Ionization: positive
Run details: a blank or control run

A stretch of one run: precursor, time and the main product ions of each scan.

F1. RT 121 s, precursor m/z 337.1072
120.0817 / 9
182.9993 / 13
210.1505 / 10
210.9517 / 8
212.9934 / 8
237.0274 / 6
279.1843 / 9
293.1881 / 9
310.0208 / 9
337.1058 / 100

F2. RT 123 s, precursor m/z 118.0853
98.5130 / 14
118.0858 / 100

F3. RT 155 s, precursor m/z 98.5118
79.0185 / 11
87.0016 / 57
88.0179 / 5
96.0088 / 100

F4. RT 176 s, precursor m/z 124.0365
107.0752 / 10
109.0251 / 12
124.0359 / 100

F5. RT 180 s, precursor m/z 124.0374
84.9618 / 10
106.0724 / 12
110.0327 / 12
112.0413 / 9
120.9924 / 10
124.0374 / 100

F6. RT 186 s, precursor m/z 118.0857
117.9292 / 4
118.0676 / 13
118.0862 / 100
118.2209 / 11

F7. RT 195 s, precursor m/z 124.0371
82.0648 / 4
90.0293 / 7
95.0850 / 8
97.0633 / 6
99.9456 / 4
109.0319 / 10
110.0110 / 8
119.0132 / 7
122.0368 / 8
124.0378 / 100

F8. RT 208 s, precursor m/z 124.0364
83.0614 / 10
95.0521 / 15
96.0407 / 11
112.0346 / 12
124.0383 / 100

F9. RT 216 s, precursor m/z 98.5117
79.0205 / 10
80.9723 / 8
81.9394 / 7
86.9996 / 22
88.0223 / 26
95.0250 / 12
96.0089 / 100

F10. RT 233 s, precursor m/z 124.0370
105.9792 / 6
124.0372 / 100

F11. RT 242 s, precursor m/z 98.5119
87.0033 / 14
96.0095 / 100

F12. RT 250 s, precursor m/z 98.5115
87.0034 / 65
88.0016 / 11
94.0284 / 10
96.0092 / 100

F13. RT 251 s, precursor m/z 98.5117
77.9974 / 12
87.0039 / 44
95.0033 / 14
96.0078 / 100

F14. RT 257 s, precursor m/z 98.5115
87.0044 / 49
88.0222 / 13
90.9478 / 10
96.0090 / 100

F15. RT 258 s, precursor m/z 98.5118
87.0052 / 100
90.9494 / 11
96.0092 / 64
97.0083 / 12

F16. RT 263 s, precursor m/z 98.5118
78.0026 / 16
87.0039 / 58
88.0063 / 18
89.9612 / 16
96.0090 / 100
97.0093 / 13

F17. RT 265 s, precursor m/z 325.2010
137.0267 / 12
153.0538 / 13
209.1188 / 81
219.1021 / 18
237.1136 / 100
238.1158 / 37
239.1241 / 13
269.1397 / 72
293.1716 / 32
325.2047 / 39

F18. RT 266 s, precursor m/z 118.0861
117.9587 / 7
118.0855 / 100

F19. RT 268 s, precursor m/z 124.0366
88.0227 / 8
89.0166 / 9
90.9502 / 11
100.0243 / 7
112.0207 / 6
117.9510 / 7
119.0192 / 7
124.0369 / 100

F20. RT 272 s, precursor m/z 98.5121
77.9981 / 6
87.0025 / 47
88.0039 / 7
96.0085 / 100
96.0887 / 8

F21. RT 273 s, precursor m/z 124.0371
81.9372 / 9
105.9367 / 12
112.0401 / 12
112.0928 / 6
113.9687 / 19
124.0368 / 100

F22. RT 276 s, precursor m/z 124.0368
97.0640 / 9
101.0174 / 12
108.9552 / 10
111.9957 / 11
112.0413 / 6
115.9624 / 9
124.0369 / 100

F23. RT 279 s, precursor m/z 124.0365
96.0437 / 6
100.0343 / 9
102.9515 / 5
120.0137 / 7
124.0384 / 100

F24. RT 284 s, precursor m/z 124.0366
78.0315 / 5
97.0299 / 10
99.0266 / 10
99.9479 / 4
119.0178 / 10
124.0374 / 100

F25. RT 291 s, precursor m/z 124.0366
84.0628 / 5
90.9464 / 6
99.0260 / 8
124.0363 / 100

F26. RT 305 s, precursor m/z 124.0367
108.9598 / 9
124.0370 / 100

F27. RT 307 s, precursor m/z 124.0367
95.0856 / 12
99.9468 / 5
113.9615 / 7
124.0359 / 100

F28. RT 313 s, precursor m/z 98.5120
77.9966 / 10
86.8859 / 9
87.0032 / 100
95.0069 / 9
96.0113 / 33
97.0032 / 10

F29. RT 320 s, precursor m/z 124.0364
79.0543 / 11
97.0621 / 16
110.0153 / 32
112.0374 / 15
124.0384 / 100

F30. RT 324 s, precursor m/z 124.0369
90.9482 / 10
99.9443 / 7
124.0371 / 100
